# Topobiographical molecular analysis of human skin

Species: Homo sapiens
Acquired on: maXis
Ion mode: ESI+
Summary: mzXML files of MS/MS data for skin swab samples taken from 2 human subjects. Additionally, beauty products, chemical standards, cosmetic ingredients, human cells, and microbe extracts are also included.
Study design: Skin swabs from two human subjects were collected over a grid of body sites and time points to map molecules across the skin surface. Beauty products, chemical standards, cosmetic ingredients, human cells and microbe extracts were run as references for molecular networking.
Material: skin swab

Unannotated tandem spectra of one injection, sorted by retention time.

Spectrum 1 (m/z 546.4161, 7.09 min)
m/e;INTENSITY
543.3943;1.000
543.8965;0.593
534.8825;0.322
535.3853;0.298
544.4025;0.274
537.3618;0.208
544.8964;0.147
177.1125;0.139
537.8644;0.132
535.8838;0.122
133.0870;0.086
337.1026;0.086
289.1653;0.076
436.7724;0.076
265.1653;0.073
538.3557;0.066
199.1236;0.063
538.8800;0.053

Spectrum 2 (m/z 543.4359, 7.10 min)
m/e;INTENSITY
534.8821;1.000
535.3880;0.705
535.8847;0.490
537.3618;0.485
133.0865;0.428
536.3871;0.211
537.8634;0.201
349.7723;0.173
337.1012;0.165
499.0044;0.157
377.2132;0.149
437.2661;0.133
144.0769;0.122
327.7598;0.122
494.8440;0.119
538.9014;0.119
538.3627;0.108
333.1793;0.100

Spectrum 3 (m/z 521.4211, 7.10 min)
m/e;INTENSITY
512.8693;1.000
513.3692;0.733
515.3413;0.663
133.0870;0.243
515.8455;0.233
513.8745;0.225
415.2643;0.178
514.3713;0.158
516.3568;0.148
414.7590;0.130
417.7418;0.120
333.1862;0.110
177.1124;0.107
221.1368;0.107
265.1639;0.107
470.8360;0.100
243.1554;0.080
377.2184;0.075

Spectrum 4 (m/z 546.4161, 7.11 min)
m/e;INTENSITY
543.3954;1.000
543.8983;0.842
544.4000;0.757
337.1060;0.409
534.8809;0.351
535.8830;0.339
537.3594;0.322
535.3840;0.287
133.0850;0.284
537.8632;0.260
544.9011;0.234
289.1585;0.135
200.0977;0.123
439.2482;0.111
338.1063;0.108
377.2081;0.108
245.1270;0.105
333.1820;0.105

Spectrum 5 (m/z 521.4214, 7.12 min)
m/e;INTENSITY
512.8724;1.000
513.3713;0.876
515.3485;0.452
513.8740;0.405
515.8467;0.263
124.0789;0.166
133.0855;0.164
414.7651;0.128
221.1378;0.122
274.1755;0.097
177.1146;0.090
516.3493;0.088
308.2304;0.084
417.2438;0.080
285.2796;0.074
458.3175;0.067
394.3046;0.065
199.1314;0.061

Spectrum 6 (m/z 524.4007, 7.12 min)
m/e;INTENSITY
521.8854;1.000
521.3824;0.715
512.8688;0.531
522.3856;0.510
515.3450;0.443
515.8493;0.403
513.3691;0.390
513.8727;0.319
377.2140;0.178
522.8848;0.175
516.3468;0.170
307.2616;0.136
417.2310;0.136
177.1147;0.110
417.7321;0.107
133.0849;0.094
522.5978;0.094
221.1359;0.086

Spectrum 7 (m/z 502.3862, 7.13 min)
m/e;INTENSITY
499.8718;1.000
490.8566;0.931
493.3349;0.770
499.3700;0.537
491.3586;0.527
500.3724;0.280
493.8345;0.254
491.8619;0.225
421.1939;0.172
492.3572;0.158
285.2809;0.141
494.3361;0.141
395.2341;0.129
133.0854;0.127
221.1400;0.110
177.1107;0.086
199.1223;0.086
384.2309;0.077

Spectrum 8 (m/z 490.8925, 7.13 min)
m/e;INTENSITY
285.2766;1.000
133.0847;0.986
177.1069;0.622
384.2312;0.581
482.8421;0.581
269.2432;0.554
395.2322;0.554
329.3023;0.541
338.2179;0.446
392.7491;0.432
287.1770;0.419
443.2621;0.378
286.2821;0.365
392.6954;0.365
469.3337;0.365
188.0962;0.351
197.2313;0.351
242.1878;0.351

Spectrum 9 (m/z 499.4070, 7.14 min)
m/e;INTENSITY
490.8580;1.000
491.3608;0.375
493.3352;0.257
493.8351;0.196
491.8597;0.143
133.0849;0.141
243.1488;0.081
395.2248;0.081
494.3380;0.076
392.7473;0.073
254.1440;0.072
384.2342;0.070
177.1120;0.062
221.1364;0.059
307.2642;0.056
482.3382;0.054
497.3877;0.052
298.1640;0.051

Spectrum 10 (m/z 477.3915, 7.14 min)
m/e;INTENSITY
468.8445;1.000
469.3465;0.708
471.3231;0.487
471.8202;0.257
469.8426;0.195
133.0860;0.156
470.3489;0.132
472.3258;0.119
373.2145;0.092
243.1542;0.074
362.2216;0.069
285.2773;0.066
371.7910;0.066
470.8512;0.066
320.1851;0.065
460.8336;0.065
221.1378;0.063
370.7365;0.062

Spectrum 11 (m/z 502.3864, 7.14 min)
m/e;INTENSITY
490.8594;1.000
499.3720;0.852
499.8723;0.844
493.8401;0.570
493.3379;0.445
491.3631;0.426
491.8584;0.348
500.3780;0.324
500.8783;0.191
298.1705;0.184
308.2200;0.184
221.1345;0.168
482.3866;0.168
492.3681;0.164
333.1832;0.160
133.0867;0.148
421.1936;0.137
439.1971;0.137

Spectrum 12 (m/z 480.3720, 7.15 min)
m/e;INTENSITY
471.3212;1.000
468.8448;0.947
469.3473;0.682
477.8552;0.510
477.3572;0.426
471.8252;0.358
469.8473;0.294
133.0850;0.267
472.3282;0.210
370.7359;0.194
470.3467;0.135
177.1140;0.124
285.2801;0.104
373.2137;0.104
243.1486;0.091
329.3054;0.091
333.1874;0.091
476.3032;0.086

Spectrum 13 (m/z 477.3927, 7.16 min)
m/e;INTENSITY
468.8454;1.000
471.3218;0.609
469.3434;0.548
471.8240;0.247
469.8443;0.208
133.0853;0.133
177.1097;0.118
373.2066;0.107
475.3552;0.073
362.2138;0.071
472.3242;0.071
370.7377;0.069
460.8288;0.067
470.3481;0.066
329.1895;0.061
460.3323;0.057
468.9117;0.054
102.0662;0.052

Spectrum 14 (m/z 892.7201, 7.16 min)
m/e;INTENSITY
875.6320;1.000
876.6405;0.457
133.0859;0.206
329.2990;0.171
593.4632;0.154
395.3658;0.143
521.2032;0.143
603.3076;0.143
261.1064;0.137
428.1880;0.137
823.3629;0.137
250.1174;0.131
717.9152;0.131
353.2053;0.126
239.1464;0.120
267.0906;0.120
283.1804;0.120
365.1347;0.120

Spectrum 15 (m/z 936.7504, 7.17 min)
m/e;INTENSITY
920.6799;1.000
933.5789;0.923
860.5273;0.871
195.1226;0.794
825.1154;0.743
919.6840;0.743
497.3735;0.692
446.1510;0.666
786.0540;0.641
933.6441;0.615
133.0848;0.590
484.3081;0.590
145.0630;0.564
239.1433;0.564
407.2409;0.564
581.2716;0.564
739.6647;0.564
934.6319;0.564

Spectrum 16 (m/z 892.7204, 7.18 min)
m/e;INTENSITY
875.6292;1.000
876.6393;0.503
133.0835;0.246
309.1895;0.230
877.6224;0.191
365.1317;0.180
177.1122;0.169
134.0902;0.159
635.3140;0.153
680.0689;0.153
889.5446;0.153
241.2757;0.142
404.7168;0.142
842.8694;0.142
877.6841;0.142
389.1923;0.131
493.9028;0.131
746.8632;0.131

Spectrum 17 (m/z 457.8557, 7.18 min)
m/e;INTENSITY
449.3084;1.000
446.8309;0.895
447.3314;0.668
447.8293;0.580
455.3435;0.475
449.8086;0.468
351.1993;0.388
455.8482;0.339
450.3119;0.269
133.0843;0.224
340.2112;0.185
348.7267;0.164
438.3195;0.161
329.3094;0.136
349.2191;0.136
438.8248;0.136
221.1417;0.133
232.1255;0.129

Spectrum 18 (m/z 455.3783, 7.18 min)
m/e;INTENSITY
446.8315;1.000
449.3077;0.750
447.3324;0.649
449.8075;0.298
133.0869;0.270
438.3169;0.185
447.8361;0.180
177.1127;0.160
141.1138;0.157
351.1992;0.157
340.2086;0.138
124.0799;0.121
448.3430;0.118
413.2777;0.112
102.0664;0.101
352.2746;0.101
285.2820;0.098
306.2403;0.087

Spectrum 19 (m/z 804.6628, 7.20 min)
m/e;INTENSITY
787.5795;1.000
311.1910;0.323
788.5818;0.320
293.1777;0.271
133.0859;0.267
547.3976;0.221
265.1649;0.198
117.0950;0.175
285.2771;0.165
221.1377;0.135
397.2480;0.116
789.5671;0.116
591.3782;0.102
638.5364;0.096
184.0900;0.092
309.1833;0.089
801.1157;0.089
131.0697;0.086

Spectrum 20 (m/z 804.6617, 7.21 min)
m/e;INTENSITY
787.5789;1.000
547.4023;0.984
293.1797;0.690
311.1904;0.564
788.5831;0.551
285.2801;0.419
133.0859;0.397
548.4084;0.393
177.1111;0.290
329.2012;0.190
265.1672;0.184
330.3053;0.184
353.2186;0.184
294.1828;0.168
789.5828;0.168
329.3045;0.155
565.4188;0.152
549.3982;0.142

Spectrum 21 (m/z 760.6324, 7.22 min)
m/e;INTENSITY
743.5507;1.000
744.5510;0.403
309.1897;0.361
133.0826;0.283
745.5568;0.236
329.3044;0.194
175.0950;0.174
221.1400;0.147
235.1094;0.147
397.2339;0.147
265.1637;0.140
283.1704;0.124
435.3191;0.101
135.0984;0.097
293.0928;0.097
297.2708;0.097
698.4176;0.097
711.0911;0.097

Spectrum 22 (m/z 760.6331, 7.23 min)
m/e;INTENSITY
743.5493;1.000
744.5493;0.474
133.0852;0.367
285.2795;0.249
177.1120;0.217
699.5168;0.180
329.3059;0.150
745.5536;0.146
221.1403;0.133
117.0900;0.116
161.1152;0.109
449.3179;0.090
327.2038;0.079
265.1652;0.077
337.0983;0.069
547.3304;0.069
353.2143;0.067
377.3052;0.062

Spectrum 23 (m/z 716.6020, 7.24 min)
m/e;INTENSITY
699.5240;1.000
700.5264;0.503
133.0848;0.389
329.3033;0.301
285.2777;0.284
177.1119;0.216
701.5399;0.212
265.1568;0.150
503.3054;0.121
309.1863;0.108
373.3529;0.105
354.2180;0.101
505.4168;0.101
273.1888;0.098
125.1373;0.095
353.9300;0.091
422.7621;0.091
714.0688;0.091

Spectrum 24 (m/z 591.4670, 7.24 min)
m/e;INTENSITY
411.3623;1.000
412.3662;0.345
429.3710;0.088
157.0992;0.049
413.3715;0.048
175.1065;0.040
107.0502;0.037
135.1145;0.036
109.1005;0.031
161.0965;0.027
393.3541;0.027
105.0708;0.023
309.1388;0.023
161.1352;0.022
411.7232;0.022
441.1548;0.022
547.3831;0.022
95.0833;0.021

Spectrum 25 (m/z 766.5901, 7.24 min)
m/e;INTENSITY
762.5826;1.000
763.5866;0.722
745.5684;0.685
125.1054;0.574
763.5729;0.555
266.1719;0.500
764.5930;0.500
265.1737;0.481
281.1631;0.481
324.8844;0.463
348.9799;0.463
449.3014;0.463
321.1322;0.445
147.0908;0.426
155.1816;0.426
292.2764;0.389
307.2688;0.389
450.3145;0.389

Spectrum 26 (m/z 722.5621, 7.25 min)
m/e;INTENSITY
718.5574;1.000
720.5571;0.979
702.5428;0.870
719.5588;0.783
381.1104;0.696
395.2728;0.544
597.4714;0.544
720.1390;0.544
175.1346;0.522
254.1399;0.522
367.8679;0.522
472.5270;0.522
716.8399;0.522
719.4722;0.522
222.1362;0.500
299.7271;0.500
177.1057;0.478
324.2613;0.478

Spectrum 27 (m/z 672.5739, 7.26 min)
m/e;INTENSITY
655.4984;1.000
656.5032;0.350
221.1366;0.129
265.1664;0.117
459.2813;0.102
460.2803;0.089
657.5018;0.085
163.0761;0.083
285.2788;0.081
329.3040;0.079
353.2211;0.076
669.4166;0.076
241.2494;0.074
133.0860;0.068
373.3262;0.066
150.0700;0.059
243.0706;0.057
89.0586;0.055

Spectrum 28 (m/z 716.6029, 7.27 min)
m/e;INTENSITY
699.5298;1.000
700.5280;0.578
503.2967;0.328
329.3113;0.297
285.2773;0.281
133.0858;0.234
241.2482;0.219
643.9395;0.203
195.1394;0.195
207.8558;0.195
265.1627;0.195
308.0701;0.195
327.7148;0.195
459.2744;0.195
629.4800;0.188
338.0975;0.172
508.3423;0.172
319.1508;0.164

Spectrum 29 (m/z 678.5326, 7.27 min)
m/e;INTENSITY
365.1356;1.000
337.1056;0.484
366.1370;0.177
367.1394;0.111
675.5438;0.068
674.5294;0.063
338.1114;0.045
249.0779;0.034
668.4221;0.034
676.9460;0.034
676.5405;0.031
137.0537;0.030
659.5058;0.030
671.5822;0.030
676.0519;0.030
195.1116;0.029
341.0103;0.029
624.3423;0.027

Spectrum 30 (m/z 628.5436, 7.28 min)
m/e;INTENSITY
611.4750;1.000
612.4744;0.397
133.0862;0.225
415.2529;0.198
285.2809;0.196
613.4789;0.180
329.3010;0.106
197.2288;0.098
221.1303;0.095
265.1653;0.095
614.4946;0.095
177.1096;0.093
178.1100;0.085
523.4205;0.079
241.2513;0.074
416.2468;0.074
567.4421;0.074
309.1872;0.069

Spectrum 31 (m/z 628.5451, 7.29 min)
m/e;INTENSITY
611.4721;1.000
612.4767;0.260
133.0854;0.229
329.3037;0.177
177.1131;0.167
415.2538;0.145
285.2791;0.115
265.1656;0.102
221.1364;0.096
613.4760;0.074
241.2544;0.073
309.1915;0.050
371.2233;0.040
614.4789;0.040
479.3909;0.038
353.2125;0.035
219.1388;0.034
197.2253;0.033

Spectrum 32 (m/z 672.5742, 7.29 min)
m/e;INTENSITY
655.5007;1.000
285.2780;0.388
656.5050;0.260
329.3065;0.246
177.1118;0.218
133.0855;0.199
459.2724;0.161
241.2477;0.137
123.1185;0.128
665.9824;0.128
256.1598;0.118
657.5054;0.118
537.3553;0.114
331.2843;0.109
345.2384;0.109
105.0317;0.104
149.0593;0.104
286.2975;0.104

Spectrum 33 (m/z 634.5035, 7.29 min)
m/e;INTENSITY
365.1356;1.000
550.1892;1.000
337.1028;0.971
631.5061;0.914
239.1742;0.771
332.2006;0.742
383.2531;0.685
465.2121;0.685
160.9914;0.657
137.1305;0.628
427.2672;0.628
595.3105;0.628
141.0512;0.600
207.0538;0.600
338.2656;0.600
349.2734;0.600
366.1232;0.600
175.1345;0.571

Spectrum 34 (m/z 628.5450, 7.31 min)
m/e;INTENSITY
611.4726;1.000
612.4741;0.467
177.1175;0.164
133.0867;0.158
329.3087;0.158
327.2034;0.134
310.1898;0.131
265.1656;0.126
271.1976;0.121
285.2758;0.107
309.1870;0.105
415.2524;0.099
417.3748;0.096
373.3376;0.091
567.4478;0.088
416.2594;0.083
523.4189;0.083
283.1678;0.078

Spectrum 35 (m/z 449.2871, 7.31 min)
m/e;INTENSITY
369.2968;1.000
370.2976;0.391
449.2879;0.114
298.0564;0.078
280.7299;0.072
133.0792;0.069
196.9405;0.066
369.3795;0.066
428.1800;0.066
125.0965;0.064
149.0536;0.061
189.0437;0.061
253.1581;0.061
318.1285;0.061
338.1047;0.061
214.9645;0.058
234.0815;0.058
245.0991;0.058

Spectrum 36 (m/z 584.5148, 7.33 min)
m/e;INTENSITY
567.4456;1.000
568.4496;0.320
133.0868;0.182
285.2810;0.161
177.1133;0.148
371.2296;0.098
329.3040;0.089
569.4523;0.089
197.2274;0.073
309.1914;0.060
221.1365;0.060
161.1202;0.052
265.1634;0.045
523.4288;0.036
241.2527;0.035
286.2851;0.035
283.1635;0.033
570.4556;0.033

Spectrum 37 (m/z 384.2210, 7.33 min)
m/e;INTENSITY
272.0725;1.000
199.0249;0.483
342.1716;0.431
278.2701;0.414
296.1441;0.414
301.1419;0.414
343.2649;0.414
228.1121;0.396
251.0808;0.396
274.0770;0.396
97.9704;0.379
297.1407;0.379
353.1866;0.362
375.8469;0.362
187.0289;0.345
228.0747;0.345
317.1646;0.345
318.1499;0.345

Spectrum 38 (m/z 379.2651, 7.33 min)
m/e;INTENSITY
250.0861;1.000
232.0763;0.294
204.0814;0.148
203.0735;0.144
251.0890;0.130
177.0701;0.071
233.0775;0.066
205.0833;0.055
337.1659;0.034
176.0634;0.032
178.0771;0.032
105.0351;0.031
337.1137;0.029
231.9783;0.025
317.1660;0.024
249.9510;0.024
299.1483;0.023
151.1144;0.020

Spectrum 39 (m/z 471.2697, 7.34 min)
m/e;INTENSITY
303.1794;1.000
409.3511;0.959
469.2049;0.959
119.0860;0.917
318.2173;0.917
195.1394;0.875
429.3042;0.875
331.2374;0.834
337.1038;0.834
421.3409;0.834
114.0776;0.792
139.0793;0.792
204.1856;0.792
223.0919;0.792
312.2161;0.792
427.3253;0.750
469.3607;0.750
433.3364;0.542

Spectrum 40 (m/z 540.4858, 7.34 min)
m/e;INTENSITY
523.4198;1.000
524.4230;0.262
177.1120;0.169
133.0867;0.142
285.2783;0.136
327.2029;0.121
525.4282;0.103
221.1379;0.087
329.3066;0.056
479.3889;0.042
328.2013;0.042
309.1912;0.033
241.2513;0.030
283.1765;0.030
435.3618;0.026
286.2870;0.025
131.0726;0.024
265.1611;0.023

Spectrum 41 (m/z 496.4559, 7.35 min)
m/e;INTENSITY
479.3936;1.000
480.3972;0.348
283.1755;0.230
285.2785;0.148
177.1118;0.132
133.0856;0.124
329.3078;0.105
221.1379;0.061
481.3997;0.054
284.1779;0.045
134.0892;0.043
286.2771;0.043
435.3674;0.038
391.3417;0.036
161.1191;0.032
265.1600;0.032
197.2249;0.031
241.2538;0.031

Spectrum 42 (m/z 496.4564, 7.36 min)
m/e;INTENSITY
479.3945;1.000
480.3987;0.300
133.0853;0.175
283.1753;0.163
177.1108;0.117
285.2776;0.086
329.3037;0.059
221.1385;0.052
481.3997;0.047
286.2778;0.032
241.2499;0.030
284.1771;0.029
265.1632;0.025
195.1209;0.021
197.2279;0.021

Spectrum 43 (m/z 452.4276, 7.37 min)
m/e;INTENSITY
435.3676;1.000
239.1476;0.514
436.3716;0.315
133.0870;0.252
177.1103;0.172
285.2763;0.095
329.3067;0.087
437.3696;0.087
221.1379;0.073
391.3424;0.071
240.1522;0.070
347.3192;0.065
413.3796;0.057
89.0589;0.044
151.0954;0.040
395.3671;0.035
365.1411;0.031
117.0862;0.030

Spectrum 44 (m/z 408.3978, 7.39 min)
m/e;INTENSITY
391.3409;1.000
195.1228;0.449
392.3452;0.388
177.1115;0.146
133.0846;0.131
134.0903;0.097
393.3512;0.082
127.1493;0.069
286.2784;0.058
241.2536;0.045
285.2766;0.044
114.1306;0.039
163.0744;0.039
107.0700;0.035
136.1033;0.035
151.0935;0.034
217.0774;0.034
392.9438;0.034

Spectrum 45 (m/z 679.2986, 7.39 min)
m/e;INTENSITY
365.1355;1.000
337.1060;0.492
366.1374;0.198
338.1081;0.089
339.1060;0.065
367.1378;0.039
277.2228;0.034
266.7594;0.033
368.1500;0.031
365.1941;0.029
452.1434;0.029
236.1762;0.027
316.6938;0.027
137.0909;0.026
171.0771;0.026
174.9951;0.026
241.7796;0.026
338.2437;0.026

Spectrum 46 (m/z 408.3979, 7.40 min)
m/e;INTENSITY
391.3411;1.000
195.1236;0.494
392.3444;0.216
133.0861;0.185
177.1116;0.102
347.3178;0.063
151.0955;0.059
196.1259;0.057
127.1493;0.045
303.2864;0.039
393.3465;0.039
241.2513;0.038
365.1362;0.034
135.0994;0.029
198.2317;0.029
289.1844;0.029
360.2044;0.029
371.3040;0.029

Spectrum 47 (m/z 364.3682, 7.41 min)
m/e;INTENSITY
347.3135;1.000
151.0967;0.847
133.0859;0.350
285.2783;0.187
105.0326;0.173
348.3193;0.143
113.1302;0.126
152.0994;0.126
219.1858;0.088
107.0708;0.085
291.1828;0.085
90.9224;0.082
150.8431;0.082
199.9262;0.082
243.1051;0.082
89.0607;0.078
135.0983;0.078
331.1502;0.078

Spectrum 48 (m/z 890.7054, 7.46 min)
m/e;INTENSITY
283.2621;1.000
284.2675;0.232
882.9706;0.100
621.3129;0.096
279.1330;0.092
329.2065;0.089
551.3136;0.089
334.1821;0.085
559.3120;0.085
133.0860;0.081
329.2390;0.081
291.2236;0.074
371.0781;0.074
547.4128;0.074
718.2404;0.074
873.6076;0.074
434.2163;0.070
888.6458;0.070

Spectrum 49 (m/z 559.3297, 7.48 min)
m/e;INTENSITY
142.9373;1.000
557.3015;0.595
245.2190;0.567
413.3224;0.567
455.3337;0.513
391.2743;0.487
309.2782;0.473
411.3076;0.433
456.3363;0.392
480.4257;0.378
439.3402;0.365
155.0950;0.351
250.2276;0.351
107.0103;0.338
231.0917;0.338
225.1248;0.324
263.2428;0.324
272.1742;0.324

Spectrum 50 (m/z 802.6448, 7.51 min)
m/e;INTENSITY
283.2613;1.000
284.2643;0.525
785.5593;0.283
786.5686;0.205
103.0794;0.123
486.3405;0.123
337.0983;0.110
583.3779;0.110
303.0959;0.105
640.3312;0.105
329.0080;0.100
506.3175;0.100
658.5011;0.100
155.1048;0.096
265.1638;0.096
518.2839;0.096
312.0190;0.091
474.3610;0.091

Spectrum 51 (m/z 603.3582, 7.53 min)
m/e;INTENSITY
365.1339;1.000
483.3660;0.992
142.9366;0.685
261.1078;0.508
239.0872;0.500
343.2021;0.339
563.4323;0.331
479.3254;0.306
500.3675;0.290
524.3524;0.274
395.2411;0.258
366.1339;0.250
345.2347;0.242
325.2095;0.226
261.0005;0.194
241.1092;0.185
264.2378;0.185
300.2022;0.185

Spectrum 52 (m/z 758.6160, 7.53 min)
m/e;INTENSITY
283.2615;1.000
284.2684;0.216
741.5383;0.115
177.1109;0.108
258.1079;0.091
408.9843;0.087
540.8177;0.087
755.9989;0.087
337.1000;0.084
339.2464;0.084
134.0903;0.080
201.9274;0.080
298.9530;0.080
309.1878;0.080
97.0632;0.077
285.2762;0.077
493.3643;0.077
698.9327;0.077

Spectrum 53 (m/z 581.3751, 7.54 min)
m/e;INTENSITY
501.3752;1.000
502.3789;0.314
503.3822;0.116
182.0348;0.053
177.1022;0.051
316.1880;0.049
500.4293;0.049
276.1579;0.045
283.1738;0.045
329.2174;0.045
131.0911;0.043
281.2431;0.043
199.0305;0.041
284.1047;0.041
309.2937;0.041
149.0584;0.039
182.0562;0.039
214.0326;0.039

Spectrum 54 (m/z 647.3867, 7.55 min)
m/e;INTENSITY
337.1056;1.000
527.3933;0.203
528.4021;0.168
365.1336;0.165
338.1029;0.092
544.3832;0.092
644.4278;0.083
335.2118;0.080
391.2837;0.078
645.4275;0.078
567.3765;0.073
607.4249;0.073
337.1824;0.069
213.0304;0.066
481.7565;0.066
483.3683;0.066
118.9819;0.059
221.0770;0.059

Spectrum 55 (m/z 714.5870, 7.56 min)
m/e;INTENSITY
283.2632;1.000
284.2649;0.225
697.5168;0.153
647.3450;0.145
133.0867;0.133
698.5134;0.133
633.4634;0.124
322.2451;0.112
327.3011;0.112
425.7726;0.112
364.7968;0.104
279.2428;0.100
591.0396;0.100
211.1164;0.096
337.1110;0.096
711.9955;0.096
252.2038;0.092
702.9866;0.092

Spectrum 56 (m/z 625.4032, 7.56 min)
m/e;INTENSITY
545.4009;1.000
546.4069;0.315
547.4038;0.128
309.1600;0.069
103.0533;0.064
205.1073;0.064
557.8977;0.064
133.0838;0.062
210.0834;0.062
337.1002;0.062
417.2288;0.062
187.1377;0.056
207.0082;0.056
585.2916;0.056
149.0949;0.054
342.0981;0.051
394.3721;0.051
622.8578;0.051

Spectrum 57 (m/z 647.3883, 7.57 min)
m/e;INTENSITY
337.1037;1.000
527.3932;0.386
338.1043;0.211
543.3804;0.183
528.3929;0.134
239.0851;0.111
283.1126;0.111
479.3329;0.100
607.4189;0.100
567.4451;0.091
558.8465;0.089
309.1306;0.083
331.1794;0.077
523.3939;0.077
527.0576;0.074
590.3144;0.074
126.9469;0.071
197.2337;0.071

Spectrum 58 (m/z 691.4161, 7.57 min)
m/e;INTENSITY
571.4185;1.000
365.1328;0.595
689.4868;0.225
195.0574;0.210
237.0707;0.200
591.4529;0.195
142.9380;0.185
347.2532;0.185
366.1390;0.165
157.1197;0.160
349.9017;0.155
379.4092;0.150
267.2208;0.140
184.8922;0.130
279.8344;0.130
371.2583;0.130
563.2737;0.125
107.0074;0.120

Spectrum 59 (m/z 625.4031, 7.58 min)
m/e;INTENSITY
545.4020;1.000
546.4031;0.193
542.4559;0.129
525.4235;0.103
547.4192;0.084
132.0970;0.082
625.4068;0.079
225.0503;0.071
309.2088;0.063
239.1536;0.061
544.6161;0.061
234.0878;0.058
445.1439;0.058
451.7165;0.058
470.2131;0.055
607.4245;0.055
609.4596;0.055
619.3195;0.055

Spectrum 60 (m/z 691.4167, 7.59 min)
m/e;INTENSITY
571.4152;1.000
365.1342;0.668
572.4183;0.595
391.2766;0.239
612.4977;0.229
175.1292;0.205
142.9401;0.200
195.0634;0.195
483.3582;0.195
347.2494;0.190
309.1223;0.185
689.4811;0.171
239.0883;0.166
366.1410;0.166
528.3957;0.161
590.4299;0.161
611.4061;0.161
687.5349;0.161

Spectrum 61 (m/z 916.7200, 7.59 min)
m/e;INTENSITY
309.2800;1.000
677.9764;0.432
789.9963;0.416
321.9296;0.235
310.2793;0.181
565.9585;0.178
899.6359;0.171
433.9340;0.165
545.9633;0.165
900.6367;0.156
311.2909;0.146
563.9625;0.117
657.9828;0.117
250.9148;0.114
299.9335;0.105
341.9373;0.105
453.9492;0.105
209.0326;0.102

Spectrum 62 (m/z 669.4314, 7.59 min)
m/e;INTENSITY
589.4304;1.000
590.4282;0.417
653.4846;0.310
283.2630;0.202
667.4890;0.179
362.0181;0.143
421.3528;0.115
568.4384;0.115
241.1832;0.111
276.1413;0.111
163.0769;0.099
168.1148;0.099
218.1479;0.099
243.1170;0.099
265.1089;0.095
427.0862;0.095
525.3970;0.095
261.1418;0.091

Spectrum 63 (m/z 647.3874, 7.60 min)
m/e;INTENSITY
337.1042;1.000
338.1021;0.203
527.3914;0.109
283.1125;0.103
568.4491;0.096
175.1003;0.093
151.0385;0.090
528.3977;0.087
548.3669;0.080
149.0633;0.077
187.1457;0.074
233.1729;0.074
251.1342;0.074
263.2281;0.074
113.0625;0.071
212.1257;0.071
451.0742;0.071
287.1438;0.068

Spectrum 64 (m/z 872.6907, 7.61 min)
m/e;INTENSITY
309.2770;1.000
310.2846;0.299
855.6052;0.167
133.0863;0.151
351.7080;0.086
134.0950;0.080
527.0394;0.080
857.6025;0.080
870.6072;0.080
222.1455;0.077
376.8961;0.077
435.2571;0.077
337.1366;0.074
491.3878;0.074
696.5852;0.074
853.5778;0.071
856.6122;0.071
99.0440;0.068

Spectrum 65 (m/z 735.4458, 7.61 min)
m/e;INTENSITY
615.4420;1.000
635.4612;0.333
239.0882;0.273
287.1460;0.258
616.4480;0.250
634.4509;0.250
237.0725;0.242
655.4982;0.227
331.1781;0.220
572.4108;0.220
324.6588;0.212
375.2149;0.205
244.1258;0.197
337.1025;0.197
111.0442;0.189
179.0027;0.189
344.8839;0.189
419.2262;0.189

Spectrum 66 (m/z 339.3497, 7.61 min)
m/e;INTENSITY
337.1045;1.000
205.1946;0.084
135.1176;0.075
105.0355;0.071
95.0890;0.068
163.0787;0.061
321.3168;0.050
209.1995;0.043
97.1123;0.041
177.1623;0.041
223.2070;0.040
139.1121;0.038
195.1727;0.038
255.2346;0.038
325.2718;0.038
328.9795;0.038
118.0640;0.036
167.1429;0.036

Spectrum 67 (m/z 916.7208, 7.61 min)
m/e;INTENSITY
321.9249;1.000
309.2782;0.952
677.9790;0.943
789.9916;0.807
565.9614;0.718
454.9454;0.492
657.9772;0.444
545.9582;0.419
319.9325;0.403
452.9557;0.395
431.9452;0.355
543.9503;0.347
913.6251;0.339
453.9474;0.331
229.9205;0.282
451.9482;0.282
566.9436;0.282
247.9284;0.266

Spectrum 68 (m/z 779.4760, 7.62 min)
m/e;INTENSITY
659.4680;1.000
677.4764;0.618
660.4748;0.491
679.4750;0.464
678.4837;0.418
680.5035;0.336
337.1071;0.318
571.4173;0.318
691.3670;0.245
661.4821;0.227
776.3846;0.227
280.2305;0.218
456.9677;0.218
265.0993;0.200
365.1389;0.200
420.3047;0.200
236.2069;0.191
393.2514;0.191

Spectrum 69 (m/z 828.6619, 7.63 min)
m/e;INTENSITY
309.2776;1.000
310.2855;0.252
811.5714;0.204
109.1020;0.162
311.2843;0.162
231.1934;0.140
103.0734;0.131
133.0838;0.115
825.4762;0.096
652.5098;0.089
731.5328;0.089
812.5870;0.089
403.2424;0.086
581.9384;0.086
302.2383;0.083
309.3793;0.083
334.1422;0.083
483.1232;0.083

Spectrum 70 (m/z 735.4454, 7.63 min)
m/e;INTENSITY
615.4465;1.000
655.3757;0.474
379.3148;0.434
635.4617;0.434
106.0622;0.355
283.1069;0.355
331.2228;0.329
246.2522;0.316
112.1005;0.303
186.1271;0.303
204.1089;0.303
241.2543;0.303
379.1420;0.303
479.1456;0.303
634.4494;0.303
148.0164;0.290
151.1094;0.290
157.1022;0.290

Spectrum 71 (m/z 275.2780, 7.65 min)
m/e;INTENSITY
257.2475;1.000
258.2481;0.291
111.0755;0.077
160.9888;0.077
109.0978;0.065
173.1560;0.065
205.1241;0.065
163.1302;0.062
199.1790;0.062
215.2064;0.062
238.2278;0.062
200.1596;0.059
167.1057;0.056
229.2153;0.056
258.1045;0.056

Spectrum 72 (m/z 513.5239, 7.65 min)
m/e;INTENSITY
239.2370;1.000
257.2466;0.802
258.2505;0.288
240.2388;0.235
275.2584;0.179
123.1165;0.111
151.1424;0.088
221.2266;0.082
109.1021;0.078
137.1313;0.071
511.3556;0.071
222.2325;0.069
201.1838;0.067
117.0915;0.057
511.3248;0.057
208.1136;0.053
186.2084;0.052
371.2542;0.052

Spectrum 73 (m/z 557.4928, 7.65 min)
m/e;INTENSITY
301.2110;1.000
302.2107;0.264
538.4478;0.105
554.4617;0.085
537.4353;0.061
303.2179;0.055
116.9302;0.051
177.1637;0.047
297.1780;0.047
297.7336;0.047
211.2520;0.045
265.1703;0.045
309.1862;0.045
266.0647;0.043
428.6901;0.043
494.3980;0.043
209.1562;0.041
454.3612;0.041

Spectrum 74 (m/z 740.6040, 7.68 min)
m/e;INTENSITY
309.2782;1.000
310.2800;0.235
723.5335;0.184
133.0803;0.140
724.5074;0.118
725.5250;0.107
105.0714;0.103
209.8902;0.103
234.9799;0.096
337.1085;0.088
173.1509;0.085
372.2397;0.085
715.4032;0.085
245.1769;0.081
265.2094;0.081
655.8816;0.081
254.1525;0.077
266.1622;0.077
